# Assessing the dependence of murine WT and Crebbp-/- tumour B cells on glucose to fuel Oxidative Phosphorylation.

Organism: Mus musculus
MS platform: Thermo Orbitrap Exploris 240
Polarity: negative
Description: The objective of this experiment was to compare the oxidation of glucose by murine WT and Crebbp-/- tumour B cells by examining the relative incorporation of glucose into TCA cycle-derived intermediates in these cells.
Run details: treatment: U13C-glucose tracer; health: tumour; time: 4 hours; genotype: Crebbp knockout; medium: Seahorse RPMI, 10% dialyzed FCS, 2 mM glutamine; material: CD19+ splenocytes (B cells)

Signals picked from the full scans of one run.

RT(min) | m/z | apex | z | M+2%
0.11 | 80.965 | 7.4e5 | - | -
0.21 | 169.098 | 8.0e5 | - | -
0.21 | 106.041 | 1.9e5 | - | -
0.21 | 165.058 | 1.1e5 | - | -
0.25 | 165.058 | 1.1e5 | - | -
0.25 | 79.957 | 7.5e4 | - | -
0.25 | 76.988 | 5.7e4 | - | -
0.29 | 80.965 | 8.1e5 | - | -
0.33 | 166.060 | 4.0e4 | - | -
0.43 | 79.957 | 8.8e4 | - | -
0.46 | 149.108 | 5.5e5 | - | -
0.54 | 165.058 | 1.2e5 | - | -
0.64 | 194.906 | 1.9e5 | - | -
0.64 | 328.016 | 3.9e4 | - | -
0.67 | 200.119 | 5.4e5 | - | -
0.74 | 149.108 | 5.5e5 | - | -
0.74 | 116.929 | 3.2e5 | - | -
0.74 | 143.916 | 7.8e4 | - | -
0.74 | 117.929 | 3.9e4 | - | -
0.83 | 79.957 | 8.8e4 | - | -
0.85 | 106.041 | 3.6e5 | - | -
0.85 | 82.042 | 4.7e4 | - | -
0.85 | 92.025 | 4.3e4 | - | -
0.98 | 165.058 | 1.1e5 | 1 | -
1.03 | 79.957 | 7.8e4 | - | -
1.07 | 149.108 | 5.5e5 | - | -
1.11 | 79.957 | 8.2e4 | - | -
1.15 | 98.506 | 1.0e5 | - | -
1.15 | 592.364 | 5.4e4 | 2 | -
1.17 | 750.528 | 4.1e5 | 1 | 25
1.17 | 821.535 | 1.3e5 | 1 | -
1.17 | 793.503 | 1.1e5 | 1 | -
1.17 | 823.550 | 1.0e5 | - | -
1.17 | 843.518 | 8.3e4 | - | -
1.17 | 856.510 | 6.8e4 | - | -
1.17 | 841.503 | 5.8e4 | - | -
1.17 | 767.487 | 5.3e4 | - | -
1.18 | 149.108 | 6.2e5 | - | -
1.18 | 771.519 | 5.4e5 | - | -
1.18 | 753.538 | 5.3e5 | 1 | 11
1.18 | 795.518 | 3.8e5 | 1 | -
1.18 | 769.503 | 3.6e5 | 1 | -
1.18 | 745.503 | 3.6e5 | - | -
1.18 | 819.519 | 2.9e5 | 1 | -
1.18 | 881.519 | 2.8e5 | 1 | -
1.18 | 392.761 | 2.5e5 | 2 | -
1.18 | 797.535 | 2.2e5 | 1 | -
1.18 | 869.554 | 2.0e5 | 1 | -
1.18 | 817.503 | 1.9e5 | 1 | -
1.18 | 891.571 | 1.5e5 | - | -
1.18 | 83.058 | 1.2e5 | - | -
1.18 | 723.479 | 8.6e4 | 2 | -
1.18 | 824.549 | 8.4e4 | - | -
1.18 | 845.535 | 7.6e4 | - | -
1.18 | 743.487 | 6.8e4 | - | -
1.18 | 848.545 | 6.0e4 | - | -
1.18 | 85.949 | 3.8e4 | - | -
1.20 | 832.514 | 5.4e5 | - | -
1.20 | 98.395 | 5.2e5 | - | -
1.20 | 833.518 | 5.1e5 | - | -
1.20 | 861.553 | 5.0e5 | 1 | 16
1.20 | 666.060 | 4.0e5 | 1 | -
1.20 | 782.498 | 3.6e5 | 1 | -
1.20 | 98.507 | 2.4e5 | - | -
1.20 | 404.761 | 1.6e5 | 2 | -
1.20 | 92.838 | 1.4e5 | - | -
1.20 | 732.482 | 1.4e5 | 1 | -
1.20 | 402.745 | 1.1e5 | 2 | -
1.20 | 98.171 | 1.1e5 | - | -
1.20 | 418.777 | 1.1e5 | - | -
1.20 | 87.393 | 1.1e5 | - | -
1.20 | 379.753 | 1.1e5 | - | -
1.20 | 814.561 | 1.0e5 | - | -
1.20 | 95.281 | 9.3e4 | - | -
1.20 | 98.394 | 8.8e4 | - | -
1.20 | 863.536 | 8.7e4 | - | -
1.20 | 90.059 | 8.1e4 | - | -
1.20 | 721.503 | 6.9e4 | - | -
1.20 | 710.471 | 6.2e4 | 2 | -
1.20 | 98.618 | 5.5e4 | - | -
1.20 | 855.503 | 5.2e4 | - | -
1.20 | 89.611 | 5.2e4 | - | -
1.20 | 83.170 | 5.0e4 | - | -
1.20 | 93.174 | 4.8e4 | - | -
1.21 | 416.761 | 6.2e5 | 2 | -
1.21 | 758.498 | 5.4e5 | 1 | -
1.21 | 784.514 | 3.4e5 | 1 | 60
1.21 | 473.283 | 3.3e5 | - | -
1.21 | 871.535 | 1.4e5 | 1 | -
1.21 | 793.560 | 1.2e5 | - | -
1.21 | 794.572 | 1.2e5 | - | -
1.21 | 418.270 | 9.3e4 | - | -
1.23 | 421.226 | 7.2e5 | 1 | -
1.23 | 309.174 | 4.9e5 | - | -
1.23 | 106.041 | 3.5e5 | - | -
1.23 | 753.563 | 3.3e5 | - | -
1.23 | 587.385 | 2.4e5 | 2 | -
1.23 | 337.206 | 2.2e5 | - | -
1.23 | 653.302 | 1.6e5 | - | -
1.23 | 397.227 | 1.5e5 | - | -
1.23 | 381.231 | 1.1e5 | - | -
1.23 | 85.172 | 8.4e4 | - | -
1.23 | 801.565 | 5.3e4 | - | -
1.23 | 87.838 | 5.3e4 | - | -
1.24 | 722.513 | 7.9e5 | - | -
1.24 | 751.550 | 5.5e5 | - | -
1.24 | 395.244 | 3.3e5 | 1 | -
1.24 | 892.571 | 2.3e5 | - | -
1.24 | 814.539 | 1.3e5 | - | -
1.24 | 313.165 | 1.2e5 | - | -
1.24 | 82.946 | 1.2e5 | - | -
1.24 | 712.493 | 7.4e4 | - | -
1.24 | 277.184 | 7.4e4 | - | -
1.24 | 72.825 | 6.7e4 | - | -
1.24 | 87.614 | 5.0e4 | - | -
1.26 | 772.529 | 7.4e5 | - | -
1.26 | 293.180 | 6.1e5 | 1 | -
1.26 | 353.200 | 2.4e5 | - | -
1.26 | 77.477 | 2.1e5 | - | -
1.26 | 321.211 | 9.5e4 | - | -
1.26 | 390.268 | 9.3e4 | - | -
1.26 | 84.724 | 8.9e4 | - | -
1.27 | 740.525 | 6.3e5 | - | -
1.27 | 327.233 | 1.3e5 | - | -
1.27 | 537.508 | 1.3e5 | - | -
1.27 | 248.080 | 1.1e5 | - | -
1.27 | 727.545 | 1.0e5 | - | -
1.27 | 419.278 | 9.0e4 | - | -
1.27 | 77.589 | 7.7e4 | - | -
1.29 | 714.508 | 7.0e5 | 1 | -
1.29 | 283.273 | 6.0e5 | - | -
1.29 | 724.530 | 4.3e5 | - | -
1.29 | 681.297 | 3.9e5 | 1 | -
1.29 | 873.598 | 2.6e5 | - | -
1.29 | 894.586 | 2.4e5 | 1 | -
1.29 | 297.280 | 1.7e5 | - | -
1.29 | 806.556 | 1.6e5 | - | -
1.29 | 309.280 | 1.6e5 | - | -
1.29 | 242.221 | 1.4e5 | - | -
1.29 | 879.595 | 1.4e5 | - | -
1.29 | 483.273 | 1.1e5 | - | -
1.29 | 321.174 | 1.1e5 | - | -
1.29 | 331.264 | 6.8e4 | - | -
1.29 | 335.296 | 6.5e4 | - | -
1.29 | 83.170 | 5.7e4 | - | -
1.30 | 312.172 | 5.3e5 | - | -
1.30 | 854.592 | 4.5e5 | 1 | -
1.30 | 716.525 | 4.4e5 | - | -
1.30 | 795.554 | 4.3e5 | 1 | -
1.30 | 279.233 | 3.7e5 | - | -
1.30 | 743.543 | 3.6e5 | - | -
1.30 | 250.145 | 3.5e5 | - | -
1.30 | 362.237 | 3.3e5 | 1 | -
1.30 | 769.550 | 2.5e5 | - | -
1.30 | 311.099 | 2.4e5 | - | -
1.30 | 303.233 | 2.1e5 | - | -
1.30 | 536.505 | 1.9e5 | - | -
1.30 | 755.570 | 1.7e5 | - | -
1.30 | 798.569 | 1.5e5 | - | -
1.30 | 279.164 | 1.5e5 | - | -
1.30 | 226.930 | 1.4e5 | - | -
1.30 | 703.548 | 1.2e5 | - | -
1.30 | 383.297 | 1.1e5 | - | -
1.30 | 268.147 | 1.1e5 | - | -
1.30 | 313.239 | 6.2e4 | - | -
1.32 | 115.030 | 5.2e5 | - | -
1.32 | 816.539 | 4.5e5 | 1 | -
1.32 | 253.218 | 3.7e5 | - | -
1.32 | 840.541 | 3.4e5 | 1 | -
1.32 | 299.259 | 3.4e5 | - | -
1.32 | 777.564 | 3.2e5 | - | -
1.32 | 313.079 | 3.2e5 | - | -
1.32 | 852.576 | 3.1e5 | - | -
1.32 | 741.527 | 2.7e5 | - | -
1.32 | 376.315 | 2.4e5 | - | -
1.32 | 401.308 | 2.3e5 | - | -
1.32 | 269.212 | 2.3e5 | - | -
1.32 | 255.291 | 2.2e5 | - | -
1.32 | 373.045 | 1.7e5 | - | -
1.32 | 639.153 | 1.6e5 | - | -
1.32 | 893.574 | 1.5e5 | - | -
1.32 | 90.951 | 1.5e5 | - | -
1.32 | 832.607 | 1.4e5 | - | -
1.32 | 849.601 | 1.3e5 | - | -
1.32 | 88.061 | 7.6e4 | - | -
1.32 | 799.550 | 7.1e4 | - | -
1.33 | 255.244 | 8.1e5 | - | -
1.33 | 199.170 | 5.7e5 | - | -
1.33 | 297.244 | 5.5e5 | 1 | -
1.33 | 714.578 | 5.1e5 | - | -
1.33 | 271.228 | 3.6e5 | - | -
1.33 | 293.175 | 3.2e5 | - | -
1.33 | 256.245 | 2.8e5 | - | -
1.33 | 613.541 | 2.7e5 | 1 | -
1.33 | 339.327 | 2.2e5 | - | -
1.33 | 195.070 | 1.8e5 | - | -
1.33 | 700.529 | 1.8e5 | - | -
1.33 | 754.564 | 1.7e5 | - | -
1.33 | 805.579 | 1.7e5 | - | -
1.33 | 585.510 | 1.4e5 | - | -
1.33 | 384.312 | 1.4e5 | - | -
1.33 | 71.067 | 1.4e5 | - | -
1.33 | 283.198 | 1.3e5 | - | -
1.33 | 277.145 | 1.3e5 | - | -
1.33 | 509.288 | 1.2e5 | - | -
1.33 | 890.556 | 1.2e5 | - | -
1.33 | 367.358 | 1.1e5 | - | -
1.33 | 281.143 | 1.1e5 | - | -
1.33 | 880.606 | 1.0e5 | - | -
1.33 | 93.618 | 9.4e4 | - | -
1.33 | 99.045 | 9.3e4 | - | -
1.33 | 91.063 | 7.0e4 | - | -
1.35 | 752.561 | 7.1e5 | - | -
1.35 | 742.540 | 7.0e5 | - | -
1.35 | 723.517 | 3.9e5 | - | -
1.35 | 878.592 | 2.8e5 | - | -
1.35 | 725.533 | 2.5e5 | 1 | -
1.35 | 779.580 | 2.4e5 | - | -
1.35 | 375.275 | 2.2e5 | - | -
1.35 | 717.527 | 2.1e5 | - | -
1.35 | 702.544 | 2.1e5 | - | -
1.35 | 830.591 | 2.0e5 | - | -
1.35 | 145.051 | 1.9e5 | - | -
1.35 | 431.338 | 1.7e5 | - | -
1.35 | 356.281 | 1.6e5 | - | -
1.35 | 315.254 | 1.6e5 | - | -
1.35 | 401.327 | 1.6e5 | - | -
1.35 | 688.492 | 1.5e5 | - | -
1.35 | 641.573 | 1.3e5 | - | -
1.35 | 644.599 | 1.3e5 | - | -
1.35 | 239.129 | 1.2e5 | - | -
1.35 | 307.264 | 1.1e5 | - | -
1.35 | 339.254 | 1.0e5 | - | -
1.35 | 719.534 | 1.0e5 | - | -
1.35 | 646.615 | 9.6e4 | - | -
1.35 | 286.273 | 9.4e4 | - | -
1.35 | 93.842 | 7.2e4 | - | -
1.37 | 239.060 | 7.8e5 | - | -
1.37 | 279.124 | 7.5e5 | - | -
1.37 | 871.590 | 5.8e5 | - | -
1.37 | 284.263 | 4.1e5 | - | -
1.37 | 797.566 | 3.7e5 | - | -
1.37 | 828.576 | 3.3e5 | 1 | -
1.37 | 390.286 | 2.9e5 | - | -
1.37 | 853.580 | 1.6e5 | - | -
1.37 | 240.059 | 1.6e5 | - | -
1.37 | 224.056 | 1.4e5 | - | -
1.37 | 355.266 | 1.3e5 | - | -
1.37 | 671.143 | 1.3e5 | - | -
1.37 | 224.028 | 1.2e5 | - | -
1.38 | 70.816 | 8.1e5 | - | -
1.38 | 685.543 | 8.1e5 | 1 | 14
1.38 | 659.547 | 5.3e5 | - | -
1.38 | 401.291 | 4.9e5 | - | -
1.38 | 403.306 | 4.8e5 | 1 | -
1.38 | 171.139 | 4.1e5 | - | -
1.38 | 741.606 | 4.0e5 | - | -
1.38 | 715.610 | 3.7e5 | 1 | -
1.38 | 768.546 | 3.2e5 | - | -
1.38 | 371.280 | 2.6e5 | - | -
1.38 | 373.296 | 2.5e5 | - | -
1.38 | 373.277 | 2.4e5 | - | -
1.38 | 599.320 | 1.7e5 | - | -
1.38 | 226.931 | 1.7e5 | - | -
1.38 | 401.088 | 1.6e5 | - | -
1.38 | 429.374 | 1.6e5 | - | -
1.38 | 433.155 | 1.6e5 | - | -
1.38 | 71.067 | 1.3e5 | - | -
1.38 | 362.268 | 1.1e5 | - | -
1.38 | 736.493 | 1.1e5 | - | -
1.38 | 213.150 | 9.9e4 | - | -
1.38 | 243.196 | 9.9e4 | - | -
1.38 | 183.139 | 9.7e4 | - | -
1.38 | 698.513 | 9.6e4 | - | -
1.38 | 247.137 | 8.4e4 | - | -
1.40 | 223.028 | 5.2e5 | - | -
1.40 | 778.578 | 4.4e5 | - | -
1.40 | 389.291 | 3.9e5 | - | -
1.40 | 270.252 | 2.9e5 | - | -
1.40 | 417.322 | 2.7e5 | - | -
1.40 | 848.598 | 2.6e5 | - | -
1.40 | 684.547 | 2.4e5 | - | -
1.40 | 712.578 | 2.4e5 | - | -
1.40 | 233.155 | 1.7e5 | - | -
1.40 | 896.602 | 1.3e5 | - | -
1.40 | 832.571 | 1.0e5 | - | -
1.40 | 461.160 | 9.1e4 | - | -
1.40 | 72.009 | 8.5e4 | - | -
1.41 | 255.219 | 5.5e5 | 1 | -
1.41 | 255.251 | 3.3e5 | - | -
1.41 | 373.260 | 2.9e5 | - | -
1.41 | 283.248 | 2.7e5 | - | -
1.41 | 372.275 | 2.5e5 | - | -
1.41 | 283.287 | 1.9e5 | - | -
1.41 | 728.560 | 1.7e5 | 1 | -
1.41 | 70.816 | 1.7e5 | - | -
1.41 | 226.929 | 1.6e5 | - | -
1.41 | 97.030 | 9.0e4 | - | -
1.43 | 365.246 | 5.8e5 | 1 | 30
1.43 | 256.227 | 3.3e5 | - | -
1.43 | 330.273 | 2.7e5 | - | -
1.43 | 382.206 | 1.4e5 | - | -
1.43 | 831.594 | 1.1e5 | - | -
1.44 | 694.568 | 6.3e5 | - | -
1.44 | 823.581 | 5.6e5 | 1 | -
1.44 | 182.964 | 4.9e5 | - | -
1.44 | 666.536 | 3.3e5 | - | -
1.44 | 660.550 | 2.6e5 | - | -
1.44 | 464.315 | 2.5e5 | 1 | -
1.44 | 742.610 | 1.8e5 | - | -
1.44 | 199.134 | 1.6e5 | - | -
1.44 | 280.127 | 1.5e5 | - | -
1.44 | 765.567 | 1.5e5 | - | -
1.44 | 91.175 | 1.5e5 | - | -
1.44 | 255.209 | 1.4e5 | - | -
1.44 | 524.299 | 1.3e5 | - | -
1.44 | 524.278 | 1.3e5 | - | -
1.44 | 82.030 | 1.2e5 | - | -
1.44 | 133.077 | 1.2e5 | - | -
1.44 | 715.581 | 1.1e5 | - | -
1.44 | 761.545 | 1.1e5 | - | -
1.44 | 194.119 | 9.0e4 | - | -
1.44 | 77.285 | 9.0e4 | - | -
1.44 | 166.994 | 8.9e4 | - | -
1.44 | 181.054 | 8.0e4 | - | -
1.44 | 91.287 | 6.8e4 | - | -
1.46 | 436.283 | 4.2e5 | - | -
1.46 | 722.599 | 4.0e5 | - | -
1.46 | 872.599 | 2.7e5 | - | -
1.46 | 418.317 | 1.9e5 | - | -
1.46 | 167.038 | 1.8e5 | - | -
1.46 | 478.294 | 1.3e5 | - | -
1.46 | 481.246 | 1.1e5 | - | -
1.46 | 874.673 | 1.1e5 | - | -
1.46 | 210.012 | 1.0e5 | - | -
1.46 | 471.313 | 1.0e5 | - | -
1.46 | 74.991 | 9.9e4 | - | -
1.46 | 283.331 | 9.9e4 | - | -
1.46 | 255.205 | 9.4e4 | - | -
1.47 | 283.275 | 7.8e5 | - | -
1.47 | 283.279 | 3.2e5 | - | -
1.47 | 255.249 | 2.5e5 | - | -
1.47 | 307.166 | 1.7e5 | - | -
1.47 | 871.654 | 1.6e5 | 1 | -
1.47 | 149.010 | 1.3e5 | - | -
1.47 | 155.108 | 1.1e5 | - | -
1.47 | 145.963 | 9.2e4 | - | -
1.47 | 466.330 | 9.0e4 | - | -
1.47 | 701.532 | 8.6e4 | - | -
1.47 | 197.118 | 6.9e4 | - | -
1.49 | 437.267 | 3.4e5 | 1 | -
1.49 | 804.576 | 2.5e5 | - | -
1.49 | 460.328 | 1.8e5 | - | -
1.49 | 166.040 | 1.5e5 | - | -
1.49 | 468.239 | 1.3e5 | - | -
1.49 | 189.140 | 1.2e5 | - | -
1.49 | 113.036 | 7.4e4 | - | -
1.49 | 208.098 | 7.2e4 | - | -
1.50 | 582.341 | 6.0e5 | 1 | -
1.50 | 480.310 | 5.5e5 | 1 | -
1.50 | 242.176 | 5.1e5 | - | -
1.50 | 452.278 | 4.9e5 | 1 | -
1.50 | 570.341 | 4.9e5 | 1 | -
1.50 | 482.255 | 3.8e5 | 2 | -
1.50 | 438.299 | 2.8e5 | - | -
1.50 | 185.118 | 2.0e5 | - | -
1.50 | 540.331 | 1.3e5 | - | -
1.50 | 437.287 | 1.1e5 | - | -
1.50 | 494.325 | 9.2e4 | - | -
1.50 | 462.299 | 8.4e4 | - | -
1.50 | 262.145 | 8.2e4 | - | -
1.52 | 542.346 | 2.9e5 | - | -
1.52 | 542.310 | 2.1e5 | - | -
1.52 | 143.108 | 2.0e5 | - | -
1.52 | 269.103 | 1.2e5 | - | -
1.52 | 129.092 | 1.2e5 | - | -
1.52 | 463.283 | 9.6e4 | - | -
1.52 | 239.112 | 9.4e4 | - | -
1.52 | 673.481 | 7.2e4 | - | -
1.52 | 882.623 | 7.1e4 | - | -
1.52 | 270.025 | 7.0e4 | - | -
1.52 | 224.028 | 6.9e4 | - | -
1.53 | 409.236 | 6.7e5 | 1 | -
1.53 | 106.041 | 6.6e5 | - | -
1.53 | 386.182 | 2.5e5 | - | -
1.53 | 83.025 | 2.0e5 | - | -
1.53 | 435.252 | 1.9e5 | - | -
1.53 | 109.041 | 1.7e5 | - | -
1.53 | 165.058 | 1.7e5 | - | -
1.53 | 239.093 | 1.4e5 | - | -
1.53 | 568.362 | 1.3e5 | - | -
1.53 | 213.113 | 7.3e4 | - | -
1.53 | 220.179 | 7.0e4 | - | -
1.53 | 485.329 | 6.9e4 | - | -
1.53 | 275.093 | 6.8e4 | - | -
1.55 | 341.281 | 2.3e5 | - | -
1.55 | 127.076 | 1.3e5 | - | -
1.55 | 167.108 | 1.1e5 | - | -
1.55 | 325.156 | 1.1e5 | - | -
1.55 | 215.129 | 9.1e4 | - | -
